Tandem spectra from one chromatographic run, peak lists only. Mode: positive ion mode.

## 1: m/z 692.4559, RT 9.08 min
mz <- c(135.119, 146.096, 327.153, 333.173, 414.936, 434.257, 643.269, 688.957, 690.465, 692.455)
intensity <- c(160, 138, 160, 160, 146, 146, 142, 133, 200, 999)

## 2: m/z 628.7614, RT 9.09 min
mz <- c(87.054, 121.101, 190.914, 215.147, 231.167, 425.318, 444.000, 626.437, 626.911, 628.760)
intensity <- c(151, 151, 204, 241, 142, 151, 166, 237, 199, 999)

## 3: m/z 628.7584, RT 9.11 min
mz <- c(81.027, 99.079, 117.084, 174.104, 326.183, 353.194, 465.330, 590.868, 626.042, 628.767)
intensity <- c(76, 84, 81, 86, 78, 81, 92, 97, 246, 999)

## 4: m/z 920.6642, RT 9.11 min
mz <- c(82.036, 115.079, 127.076, 184.075, 229.920, 677.979, 789.990, 811.047, 917.641, 918.607)
intensity <- c(612, 806, 660, 935, 999, 919, 774, 628, 774, 806)

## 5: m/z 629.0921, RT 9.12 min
mz <- c(175.132, 273.189, 311.114, 380.744, 626.350, 626.407, 626.917, 627.420, 627.456, 629.097)
intensity <- c(237, 227, 180, 260, 218, 341, 189, 360, 289, 999)

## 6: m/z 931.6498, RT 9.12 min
mz <- c(124.127, 479.335, 847.064, 904.795, 927.715, 928.254, 929.556, 929.608, 929.677, 931.643)
intensity <- c(109, 109, 118, 115, 204, 169, 121, 160, 278, 999)

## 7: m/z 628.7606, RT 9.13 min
mz <- c(117.088, 185.116, 186.121, 190.900, 244.173, 294.257, 303.190, 452.743, 626.418, 628.762)
intensity <- c(121, 96, 62, 67, 81, 57, 59, 57, 64, 999)

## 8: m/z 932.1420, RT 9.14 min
mz <- c(104.081, 157.127, 237.110, 239.131, 450.255, 555.782, 928.662, 930.088, 930.637, 932.143)
intensity <- c(70, 70, 73, 73, 70, 75, 79, 73, 389, 999)

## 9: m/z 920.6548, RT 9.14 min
mz <- c(117.090, 229.926, 272.174, 475.333, 503.323, 565.963, 916.608, 917.620, 917.680, 918.625)
intensity <- c(634, 391, 417, 382, 495, 756, 886, 434, 434, 999)

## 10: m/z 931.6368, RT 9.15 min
mz <- c(208.010, 428.283, 850.956, 907.623, 921.025, 927.654, 929.652, 929.682, 930.121, 931.646)
intensity <- c(49, 52, 64, 64, 52, 56, 85, 100, 77, 999)

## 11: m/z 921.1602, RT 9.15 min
mz <- c(117.088, 175.135, 360.249, 387.242, 534.376, 565.967, 677.981, 790.000, 835.552, 843.562)
intensity <- c(999, 700, 486, 541, 439, 570, 756, 551, 514, 383)

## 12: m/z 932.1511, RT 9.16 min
mz <- c(847.563, 924.069, 928.620, 928.685, 929.161, 929.600, 929.672, 930.114, 930.642, 932.155)
intensity <- c(73, 79, 73, 71, 77, 76, 82, 84, 386, 999)

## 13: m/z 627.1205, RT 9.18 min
mz <- c(175.132, 210.920, 267.948, 269.937, 311.955, 457.353, 542.012, 623.041, 624.033, 625.030)
intensity <- c(54, 49, 50, 60, 65, 52, 80, 87, 999, 68)

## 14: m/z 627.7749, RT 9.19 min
mz <- c(187.135, 190.900, 215.165, 245.942, 325.214, 459.980, 542.011, 624.032, 625.032, 625.307)
intensity <- c(222, 271, 216, 296, 234, 216, 290, 999, 426, 333)

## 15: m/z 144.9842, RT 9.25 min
mz <- c(121.966, 123.965, 131.962, 144.982)
intensity <- c(999, 52, 436, 424)

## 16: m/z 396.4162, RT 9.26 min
mz <- c(80.055, 85.026, 95.087, 115.052, 115.960, 144.139, 235.155, 273.078, 307.152, 396.417)
intensity <- c(82, 94, 75, 101, 85, 72, 113, 82, 79, 999)

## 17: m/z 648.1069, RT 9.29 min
mz <- c(267.180, 311.144, 441.257, 479.330, 481.264, 554.879, 629.433, 645.492, 646.499, 648.105)
intensity <- c(96, 96, 93, 117, 126, 96, 105, 135, 138, 999)

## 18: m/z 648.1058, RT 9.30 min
mz <- c(117.088, 157.123, 186.125, 196.148, 249.182, 251.112, 264.272, 645.433, 646.063, 648.115)
intensity <- c(84, 94, 103, 61, 63, 117, 78, 94, 67, 999)

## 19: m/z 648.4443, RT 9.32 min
mz <- c(99.079, 247.159, 261.154, 305.878, 308.158, 333.217, 632.625, 645.253, 646.445, 648.439)
intensity <- c(132, 63, 74, 65, 63, 70, 84, 77, 84, 999)

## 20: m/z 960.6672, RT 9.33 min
mz <- c(389.222, 420.881, 737.986, 804.008, 889.247, 904.266, 958.016, 958.182, 958.739, 960.664)
intensity <- c(79, 58, 56, 56, 67, 66, 67, 77, 75, 999)

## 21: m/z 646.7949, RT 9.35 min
mz <- c(87.040, 117.092, 177.105, 184.983, 186.127, 219.071, 355.258, 371.034, 466.292, 644.442)
intensity <- c(382, 483, 427, 359, 999, 348, 348, 370, 382, 550)

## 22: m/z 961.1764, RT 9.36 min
mz <- c(175.125, 237.133, 303.236, 496.135, 850.995, 956.694, 956.938, 958.714, 959.659, 961.168)
intensity <- c(76, 76, 76, 84, 130, 81, 79, 97, 355, 999)

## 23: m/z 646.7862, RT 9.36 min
mz <- c(96.924, 331.217, 351.217, 429.300, 476.182, 480.326, 521.271, 525.333, 612.392, 645.189)
intensity <- c(589, 518, 571, 500, 500, 999, 535, 500, 535, 714)

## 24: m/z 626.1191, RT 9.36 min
mz <- c(227.924, 245.940, 247.927, 541.008, 559.020, 622.030, 623.031, 624.035)
intensity <- c(31, 58, 60, 52, 51, 134, 999, 238)

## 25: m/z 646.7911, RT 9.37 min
mz <- c(215.147, 250.161, 264.264, 361.228, 430.781, 525.347, 612.410, 644.392, 644.939, 645.240)
intensity <- c(999, 266, 330, 321, 275, 266, 275, 339, 284, 257)

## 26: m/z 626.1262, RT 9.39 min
mz <- c(227.925, 245.940, 267.943, 269.937, 541.012, 559.017, 622.029, 623.031, 624.033)
intensity <- c(40, 42, 44, 33, 58, 41, 104, 999, 218)

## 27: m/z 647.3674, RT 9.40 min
mz <- c(108.087, 273.198, 361.241, 449.972, 510.555, 541.416, 644.366, 644.432, 645.256, 647.370)
intensity <- c(177, 127, 101, 149, 101, 98, 115, 163, 98, 999)

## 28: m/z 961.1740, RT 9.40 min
mz <- c(182.961, 469.446, 555.384, 693.892, 844.560, 958.613, 958.671, 959.198, 959.318, 961.172)
intensity <- c(73, 79, 73, 73, 66, 64, 64, 154, 90, 999)

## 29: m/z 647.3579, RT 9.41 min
mz <- c(156.093, 233.173, 267.182, 387.736, 447.296, 597.397, 644.940, 645.421, 645.542, 647.358)
intensity <- c(122, 170, 132, 116, 125, 116, 173, 119, 116, 999)

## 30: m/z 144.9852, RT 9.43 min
mz <- c(121.966, 123.962, 131.962, 144.983)
intensity <- c(999, 34, 362, 320)

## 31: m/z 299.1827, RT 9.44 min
mz <- c(97.065, 137.126, 148.077, 218.866, 225.152, 235.857, 283.188, 297.155, 297.186, 299.185)
intensity <- c(62, 56, 67, 73, 59, 76, 135, 100, 76, 999)

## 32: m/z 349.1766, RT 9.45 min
mz <- c(98.981, 177.003, 179.108, 188.110, 207.061, 232.068, 233.122, 289.168, 347.177, 349.181)
intensity <- c(54, 54, 71, 65, 73, 49, 101, 65, 87, 999)

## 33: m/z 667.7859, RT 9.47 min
mz <- c(199.014, 306.147, 325.213, 344.896, 527.290, 654.426, 664.816, 665.448, 665.843, 667.791)
intensity <- c(103, 129, 120, 110, 113, 116, 110, 175, 120, 999)

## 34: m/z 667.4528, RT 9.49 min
mz <- c(145.054, 193.088, 244.160, 330.760, 352.174, 495.263, 665.435, 665.534, 665.809, 667.455)
intensity <- c(90, 100, 168, 98, 110, 132, 207, 190, 107, 999)

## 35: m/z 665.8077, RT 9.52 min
mz <- c(117.091, 139.073, 175.135, 197.078, 416.273, 426.069, 495.268, 605.379, 608.405, 665.809)
intensity <- c(999, 521, 521, 521, 463, 507, 652, 449, 449, 478)

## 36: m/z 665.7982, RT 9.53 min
mz <- c(118.057, 123.077, 251.034, 267.138, 383.125, 468.293, 613.378, 621.419, 661.961, 663.448)
intensity <- c(646, 627, 666, 725, 862, 588, 999, 607, 607, 940)

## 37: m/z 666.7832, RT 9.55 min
mz <- c(166.087, 214.141, 244.173, 247.839, 248.161, 495.262, 525.357, 577.982, 664.337, 666.779)
intensity <- c(161, 165, 223, 223, 272, 192, 174, 201, 192, 999)

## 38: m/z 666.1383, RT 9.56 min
mz <- c(186.128, 225.074, 258.190, 267.187, 286.863, 335.153, 497.342, 663.448, 664.475, 666.143)
intensity <- c(759, 659, 659, 999, 679, 719, 679, 879, 959, 659)

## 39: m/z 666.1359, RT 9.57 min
mz <- c(175.133, 331.211, 405.154, 437.248, 447.312, 466.803, 551.341, 583.389, 607.381, 663.494)
intensity <- c(590, 741, 530, 515, 530, 575, 530, 999, 711, 500)

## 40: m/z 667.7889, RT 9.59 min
mz <- c(81.027, 165.927, 175.134, 187.127, 195.806, 215.156, 331.244, 662.254, 665.436, 667.789)
intensity <- c(47, 43, 91, 57, 43, 46, 46, 44, 51, 999)

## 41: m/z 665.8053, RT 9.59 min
mz <- c(81.028, 165.158, 206.134, 248.163, 267.847, 282.102, 302.203, 325.212, 451.811, 535.634)
intensity <- c(999, 620, 655, 775, 655, 620, 913, 672, 655, 586)

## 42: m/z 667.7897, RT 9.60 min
mz <- c(197.115, 215.149, 244.164, 273.181, 280.848, 351.227, 650.363, 665.373, 665.443, 667.789)
intensity <- c(25, 25, 51, 52, 26, 36, 28, 34, 37, 999)

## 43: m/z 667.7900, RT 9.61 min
mz <- c(175.137, 243.115, 313.215, 458.298, 487.327, 496.327, 663.507, 665.352, 665.581, 667.787)
intensity <- c(24, 25, 25, 23, 31, 42, 26, 29, 37, 999)

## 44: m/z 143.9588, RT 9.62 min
mz <- c(121.967, 122.967, 123.966, 131.960, 132.966)
intensity <- c(999, 30, 34, 409, 63)

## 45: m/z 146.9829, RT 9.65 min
mz <- c(105.953, 121.963, 122.936, 123.965, 131.960, 132.967, 133.959, 146.981)
intensity <- c(38, 59, 54, 999, 64, 32, 681, 650)

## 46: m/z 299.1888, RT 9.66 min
mz <- c(133.974, 184.888, 217.090, 223.923, 286.144, 297.163, 297.238, 299.186)
intensity <- c(68, 58, 65, 52, 52, 55, 61, 999)

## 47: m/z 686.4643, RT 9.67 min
mz <- c(266.164, 383.173, 395.242, 438.776, 517.256, 598.576, 683.486, 683.984, 684.466, 686.463)
intensity <- c(102, 105, 114, 114, 102, 99, 108, 292, 219, 999)

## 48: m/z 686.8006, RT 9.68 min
mz <- c(185.115, 214.146, 279.010, 357.919, 680.142, 683.358, 683.970, 684.458, 684.968, 686.798)
intensity <- c(88, 67, 63, 65, 65, 73, 90, 175, 143, 999)

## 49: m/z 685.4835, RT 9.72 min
mz <- c(176.134, 227.120, 247.837, 408.263, 673.973, 682.572, 682.961, 683.462, 683.514, 683.979)
intensity <- c(484, 531, 593, 468, 562, 656, 703, 999, 515, 812)

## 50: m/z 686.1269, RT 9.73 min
mz <- c(156.098, 227.815, 305.887, 324.886, 595.397, 670.939, 682.680, 683.461, 684.470, 686.129)
intensity <- c(156, 183, 161, 165, 161, 192, 183, 236, 473, 999)

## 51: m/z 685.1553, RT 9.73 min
mz <- c(175.132, 186.129, 223.098, 267.181, 309.268, 331.013, 443.146, 681.776, 682.492, 683.470)
intensity <- c(448, 562, 459, 586, 448, 436, 402, 413, 678, 999)

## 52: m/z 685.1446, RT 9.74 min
mz <- c(157.105, 221.010, 267.183, 286.858, 305.882, 347.027, 387.265, 526.373, 681.784, 682.489)
intensity <- c(999, 672, 922, 692, 711, 672, 865, 788, 711, 730)

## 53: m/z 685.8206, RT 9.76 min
mz <- c(186.127, 289.195, 479.258, 583.382, 677.446, 679.471, 680.437, 682.473, 683.003, 683.473)
intensity <- c(423, 512, 397, 397, 487, 948, 500, 500, 628, 999)

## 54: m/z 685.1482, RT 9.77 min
mz <- c(203.090, 215.152, 273.193, 284.146, 344.899, 345.151, 496.328, 541.738, 619.044, 682.463)
intensity <- c(610, 610, 999, 644, 626, 576, 610, 593, 694, 745)

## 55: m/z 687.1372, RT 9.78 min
mz <- c(81.030, 173.077, 175.132, 267.181, 556.379, 684.458, 684.643, 684.957, 685.445, 687.136)
intensity <- c(29, 27, 37, 30, 27, 87, 28, 70, 97, 999)

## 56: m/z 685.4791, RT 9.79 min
mz <- c(117.088, 186.124, 267.179, 284.864, 302.729, 466.312, 663.020, 682.982, 683.406, 683.551)
intensity <- c(899, 571, 999, 500, 556, 542, 514, 599, 713, 514)

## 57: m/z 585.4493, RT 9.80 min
mz <- c(190.887, 284.813, 312.992, 348.165, 421.208, 541.136, 558.020, 581.881, 583.298, 585.449)
intensity <- c(19, 21, 21, 20, 19, 18, 18, 19, 32, 999)

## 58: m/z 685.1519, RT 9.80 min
mz <- c(186.125, 244.164, 267.180, 350.900, 409.266, 480.333, 545.358, 670.803, 672.065, 679.463)
intensity <- c(999, 999, 610, 777, 684, 629, 647, 758, 629, 888)

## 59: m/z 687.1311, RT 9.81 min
mz <- c(81.029, 496.323, 554.391, 670.977, 684.449, 684.562, 684.940, 685.156, 685.425, 687.138)
intensity <- c(58, 47, 32, 45, 44, 36, 40, 42, 70, 999)

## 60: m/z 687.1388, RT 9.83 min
mz <- c(267.177, 305.873, 313.202, 497.542, 599.750, 638.379, 684.468, 684.955, 685.436, 687.134)
intensity <- c(36, 51, 27, 30, 27, 38, 66, 39, 66, 999)

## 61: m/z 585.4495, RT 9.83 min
mz <- c(80.947, 216.017, 255.120, 345.098, 365.333, 415.272, 419.184, 544.949, 583.699, 585.450)
intensity <- c(219, 105, 118, 95, 95, 111, 91, 128, 98, 999)

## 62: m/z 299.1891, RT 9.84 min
mz <- c(87.045, 109.023, 126.106, 136.098, 168.028, 177.111, 241.266, 241.896, 281.130, 294.003)
intensity <- c(866, 999, 633, 999, 566, 866, 966, 799, 599, 766)

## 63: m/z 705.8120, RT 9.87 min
mz <- c(97.060, 214.135, 233.039, 305.202, 311.870, 399.492, 687.140, 703.450, 703.625, 705.812)
intensity <- c(81, 78, 83, 138, 83, 123, 88, 83, 93, 999)

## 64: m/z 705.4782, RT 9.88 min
mz <- c(217.108, 305.201, 370.232, 570.662, 686.803, 687.146, 700.530, 703.224, 703.437, 705.475)
intensity <- c(136, 128, 132, 132, 204, 192, 143, 136, 189, 999)

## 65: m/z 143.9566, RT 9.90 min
mz <- c(121.966, 131.961)
intensity <- c(999, 353)

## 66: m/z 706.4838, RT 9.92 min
mz <- c(117.092, 332.205, 505.351, 703.421, 703.483, 703.817, 703.991, 704.160, 704.817, 706.482)
intensity <- c(83, 60, 64, 69, 83, 66, 55, 55, 107, 999)

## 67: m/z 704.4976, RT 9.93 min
mz <- c(217.103, 247.830, 459.264, 623.327, 645.018, 675.978, 686.790, 701.144, 701.586, 702.945)
intensity <- c(999, 734, 754, 938, 734, 795, 754, 754, 877, 938)

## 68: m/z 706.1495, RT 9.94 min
mz <- c(248.143, 389.250, 569.421, 588.978, 687.798, 702.504, 703.504, 703.946, 704.487, 706.148)
intensity <- c(54, 61, 58, 79, 66, 55, 78, 61, 68, 999)

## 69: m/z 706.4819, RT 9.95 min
mz <- c(108.086, 247.824, 421.901, 496.320, 698.822, 699.828, 703.497, 704.495, 704.855, 706.481)
intensity <- c(35, 43, 38, 41, 49, 41, 47, 39, 44, 999)

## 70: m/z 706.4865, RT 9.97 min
mz <- c(154.123, 182.965, 186.120, 244.166, 267.173, 641.438, 703.823, 704.155, 704.971, 706.482)
intensity <- c(46, 43, 64, 48, 61, 49, 65, 110, 58, 999)

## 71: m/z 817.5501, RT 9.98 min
mz <- c(99.076, 310.288, 409.264, 533.126, 685.443, 737.516, 773.680, 784.106, 815.057, 817.546)
intensity <- c(92, 195, 102, 97, 83, 90, 87, 92, 122, 999)

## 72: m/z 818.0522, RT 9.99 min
mz <- c(99.079, 179.068, 309.273, 335.176, 441.315, 618.063, 813.587, 815.563, 816.084, 818.050)
intensity <- c(157, 90, 90, 125, 139, 104, 93, 168, 163, 999)

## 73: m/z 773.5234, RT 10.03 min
mz <- c(110.071, 111.081, 141.101, 265.104, 769.523, 770.129, 771.040, 771.491, 771.589, 773.527)
intensity <- c(141, 96, 80, 93, 101, 109, 160, 83, 83, 999)

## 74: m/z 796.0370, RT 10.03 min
mz <- c(126.095, 138.116, 267.170, 268.958, 467.313, 733.479, 755.356, 792.226, 792.527, 796.042)
intensity <- c(132, 132, 146, 103, 103, 121, 160, 110, 171, 999)

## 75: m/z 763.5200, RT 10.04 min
mz <- c(101.070, 261.133, 706.480, 706.817, 707.150, 739.824, 760.507, 761.012, 761.517, 762.019)
intensity <- c(999, 98, 98, 73, 71, 71, 419, 408, 165, 80)

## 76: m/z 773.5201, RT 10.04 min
mz <- c(83.058, 111.053, 184.110, 578.747, 681.457, 686.451, 709.965, 740.507, 769.490, 773.522)
intensity <- c(103, 103, 100, 110, 97, 139, 136, 103, 103, 999)

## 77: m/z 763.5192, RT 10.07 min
mz <- c(101.070, 495.276, 576.185, 680.435, 706.154, 706.485, 730.989, 760.506, 761.011, 761.505)
intensity <- c(999, 66, 76, 72, 199, 164, 72, 191, 234, 82)

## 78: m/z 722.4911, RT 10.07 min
mz <- c(383.138, 439.204, 495.267, 551.326, 607.391, 608.401, 663.454, 664.455, 685.435, 686.436)
intensity <- c(35, 57, 88, 66, 50, 38, 147, 48, 999, 257)

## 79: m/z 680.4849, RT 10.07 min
mz <- c(383.134, 439.210, 495.264, 496.272, 551.329, 607.379, 608.399, 663.454, 664.459, 665.465)
intensity <- c(180, 471, 435, 176, 521, 212, 165, 999, 435, 248)

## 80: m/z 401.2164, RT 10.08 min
mz <- c(115.964, 133.974, 352.676, 367.995, 369.002, 378.004, 379.005, 389.707, 399.211, 399.312)
intensity <- c(155, 165, 814, 225, 215, 592, 179, 248, 202, 999)

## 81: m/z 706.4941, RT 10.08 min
mz <- c(117.091, 215.148, 313.195, 363.918, 503.313, 536.293, 641.440, 703.509, 704.496, 706.489)
intensity <- c(56, 42, 45, 74, 45, 41, 41, 52, 68, 999)

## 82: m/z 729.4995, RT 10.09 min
mz <- c(685.434, 686.438, 687.436, 688.448, 725.485, 729.492)
intensity <- c(999, 441, 143, 44, 48, 175)

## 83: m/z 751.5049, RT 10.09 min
mz <- c(87.054, 313.188, 401.190, 643.418, 706.494, 719.874, 748.512, 749.499, 749.839, 751.508)
intensity <- c(92, 92, 89, 94, 89, 92, 137, 436, 234, 999)

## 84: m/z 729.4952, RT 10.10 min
mz <- c(190.906, 685.434, 686.438, 687.446, 725.491, 725.826, 726.164, 726.472, 727.161, 729.498)
intensity <- c(44, 999, 744, 229, 98, 53, 115, 49, 32, 344)

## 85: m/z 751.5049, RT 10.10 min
mz <- c(107.088, 277.112, 437.265, 438.149, 496.345, 601.112, 747.874, 748.007, 749.841, 751.509)
intensity <- c(99, 114, 99, 99, 99, 118, 108, 105, 331, 999)

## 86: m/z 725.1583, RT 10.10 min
mz <- c(283.280, 663.450, 685.437, 686.439, 687.446, 694.477, 723.505, 725.158)
intensity <- c(36, 133, 999, 389, 55, 45, 64, 184)

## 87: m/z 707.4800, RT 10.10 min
mz <- c(186.120, 325.223, 358.844, 476.332, 496.288, 698.811, 704.971, 705.401, 705.495, 707.479)
intensity <- c(102, 131, 134, 112, 105, 134, 102, 118, 195, 999)

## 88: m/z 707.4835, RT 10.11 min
mz <- c(186.120, 363.901, 563.386, 704.000, 704.489, 704.928, 704.994, 705.498, 705.837, 707.481)
intensity <- c(86, 72, 63, 71, 89, 66, 68, 87, 78, 999)

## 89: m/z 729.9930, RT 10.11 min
mz <- c(415.200, 514.852, 685.436, 686.437, 687.438, 706.152, 706.484, 726.164, 726.502, 729.992)
intensity <- c(111, 103, 999, 753, 288, 124, 140, 278, 151, 682)

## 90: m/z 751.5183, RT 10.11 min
mz <- c(177.058, 241.047, 309.132, 474.298, 487.247, 541.346, 608.403, 685.965, 749.503, 749.847)
intensity <- c(134, 149, 144, 144, 173, 139, 178, 134, 999, 307)

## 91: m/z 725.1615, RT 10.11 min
mz <- c(663.477, 664.452, 685.435, 685.515, 686.439, 687.436, 694.981, 706.480, 723.497, 725.159)
intensity <- c(81, 88, 999, 70, 306, 91, 64, 127, 99, 175)

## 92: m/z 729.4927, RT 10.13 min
mz <- c(685.434, 686.440, 687.447, 706.151, 706.474, 725.513, 725.837, 726.159, 726.492, 729.495)
intensity <- c(999, 550, 189, 157, 172, 164, 355, 418, 157, 823)

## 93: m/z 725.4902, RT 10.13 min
mz <- c(228.816, 231.132, 248.164, 297.882, 685.438, 686.436, 687.435, 706.508, 723.419, 725.495)
intensity <- c(78, 67, 65, 69, 999, 472, 93, 65, 108, 788)

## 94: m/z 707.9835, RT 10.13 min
mz <- c(263.157, 301.152, 310.275, 331.226, 561.349, 705.349, 705.475, 706.151, 706.383, 707.983)
intensity <- c(35, 35, 34, 31, 31, 48, 49, 999, 38, 357)

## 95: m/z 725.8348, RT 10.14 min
mz <- c(607.403, 663.454, 685.433, 686.439, 687.445, 722.489, 722.971, 723.496, 723.843, 725.836)
intensity <- c(103, 131, 999, 450, 121, 84, 111, 168, 71, 746)

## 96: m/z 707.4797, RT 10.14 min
mz <- c(87.043, 157.104, 228.812, 273.210, 564.380, 677.450, 704.482, 704.726, 705.020, 707.486)
intensity <- c(80, 76, 153, 80, 80, 82, 160, 82, 139, 999)

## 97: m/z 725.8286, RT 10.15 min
mz <- c(301.200, 366.851, 663.444, 685.435, 686.445, 722.253, 723.296, 723.375, 724.185, 725.834)
intensity <- c(78, 65, 72, 497, 251, 61, 127, 61, 105, 999)

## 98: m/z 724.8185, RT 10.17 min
mz <- c(196.068, 309.273, 325.224, 363.065, 663.467, 685.435, 686.435, 707.141, 718.510, 724.822)
intensity <- c(114, 175, 246, 129, 120, 999, 335, 129, 160, 830)

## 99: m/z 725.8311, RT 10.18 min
mz <- c(285.878, 614.947, 680.966, 685.433, 686.443, 688.455, 723.076, 723.289, 723.515, 725.827)
intensity <- c(81, 88, 126, 540, 223, 97, 85, 189, 85, 999)

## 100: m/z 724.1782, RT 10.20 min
mz <- c(189.003, 305.866, 325.214, 390.926, 495.256, 521.312, 685.400, 685.439, 686.433, 720.519)
intensity <- c(177, 177, 187, 187, 182, 203, 276, 999, 603, 250)

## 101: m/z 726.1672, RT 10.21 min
mz <- c(361.033, 642.744, 663.457, 682.964, 685.445, 686.435, 723.841, 723.999, 724.524, 726.166)
intensity <- c(92, 90, 143, 88, 373, 237, 92, 94, 136, 999)

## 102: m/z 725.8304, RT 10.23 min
mz <- c(115.077, 305.871, 462.354, 553.868, 684.280, 685.441, 686.438, 723.843, 723.991, 725.827)
intensity <- c(39, 68, 40, 63, 42, 248, 104, 59, 39, 999)

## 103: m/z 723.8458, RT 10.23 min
mz <- c(99.082, 175.138, 247.833, 248.171, 344.898, 467.305, 685.427, 685.462, 686.445, 720.143)
intensity <- c(260, 292, 441, 260, 227, 260, 999, 571, 324, 234)

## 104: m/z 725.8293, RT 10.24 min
mz <- c(175.131, 206.139, 295.138, 325.215, 607.394, 641.471, 685.438, 686.442, 723.852, 725.833)
intensity <- c(31, 45, 31, 28, 39, 30, 157, 74, 60, 999)

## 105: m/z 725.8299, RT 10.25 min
mz <- c(247.828, 363.920, 555.026, 636.935, 685.436, 686.442, 687.446, 723.832, 724.178, 725.829)
intensity <- c(56, 47, 45, 45, 200, 114, 50, 63, 89, 999)

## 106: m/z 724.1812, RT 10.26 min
mz <- c(235.171, 244.169, 340.227, 465.335, 641.939, 685.443, 686.415, 686.452, 720.485, 724.187)
intensity <- c(471, 528, 394, 336, 490, 999, 509, 384, 519, 471)

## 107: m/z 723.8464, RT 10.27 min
mz <- c(117.090, 197.105, 217.105, 270.987, 273.189, 286.867, 683.010, 685.425, 686.423, 720.471)
intensity <- c(221, 203, 184, 189, 239, 276, 193, 999, 299, 396)

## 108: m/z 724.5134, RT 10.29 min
mz <- c(247.833, 325.214, 350.249, 445.280, 685.440, 686.451, 706.296, 721.212, 721.487, 722.515)
intensity <- c(522, 261, 336, 283, 999, 567, 268, 261, 268, 261)

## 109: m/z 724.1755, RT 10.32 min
mz <- c(101.092, 117.092, 209.145, 403.201, 628.795, 632.497, 670.456, 685.436, 686.428, 686.469)
intensity <- c(310, 336, 380, 318, 327, 327, 495, 999, 690, 398)

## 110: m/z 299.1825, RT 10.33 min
mz <- c(79.056, 80.947, 123.041, 174.021, 196.098, 241.032, 242.043, 257.180, 283.181, 299.182)
intensity <- c(91, 60, 47, 60, 55, 65, 68, 104, 60, 999)

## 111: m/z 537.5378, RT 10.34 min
mz <- c(279.118, 281.297, 282.282, 283.282, 299.274, 299.302, 300.309, 367.973, 489.795, 537.530)
intensity <- c(80, 502, 999, 365, 114, 240, 205, 103, 88, 574)

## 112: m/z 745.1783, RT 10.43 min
mz <- c(266.842, 273.176, 343.899, 468.735, 554.378, 599.629, 646.371, 725.832, 742.511, 745.176)
intensity <- c(114, 108, 140, 108, 117, 136, 136, 111, 213, 999)

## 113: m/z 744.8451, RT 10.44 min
mz <- c(295.004, 409.263, 657.882, 703.016, 741.222, 741.356, 741.514, 741.657, 743.187, 744.843)
intensity <- c(54, 58, 71, 62, 62, 58, 68, 62, 125, 999)

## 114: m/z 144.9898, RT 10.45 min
mz <- c(121.966, 131.961)
intensity <- c(999, 364)

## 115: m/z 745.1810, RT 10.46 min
mz <- c(137.063, 186.122, 273.174, 285.866, 350.240, 612.908, 714.386, 735.299, 743.422, 745.176)
intensity <- c(79, 161, 82, 77, 72, 84, 94, 79, 72, 999)

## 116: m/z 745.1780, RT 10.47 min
mz <- c(247.832, 271.927, 279.202, 311.221, 333.177, 697.456, 738.950, 742.525, 743.498, 745.180)
intensity <- c(81, 44, 47, 48, 44, 47, 47, 67, 57, 999)

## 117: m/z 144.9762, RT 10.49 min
mz <- c(121.965, 123.965, 131.961)
intensity <- c(999, 33, 373)

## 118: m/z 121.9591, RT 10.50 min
mz <- c(103.953)
intensity <- c(999)
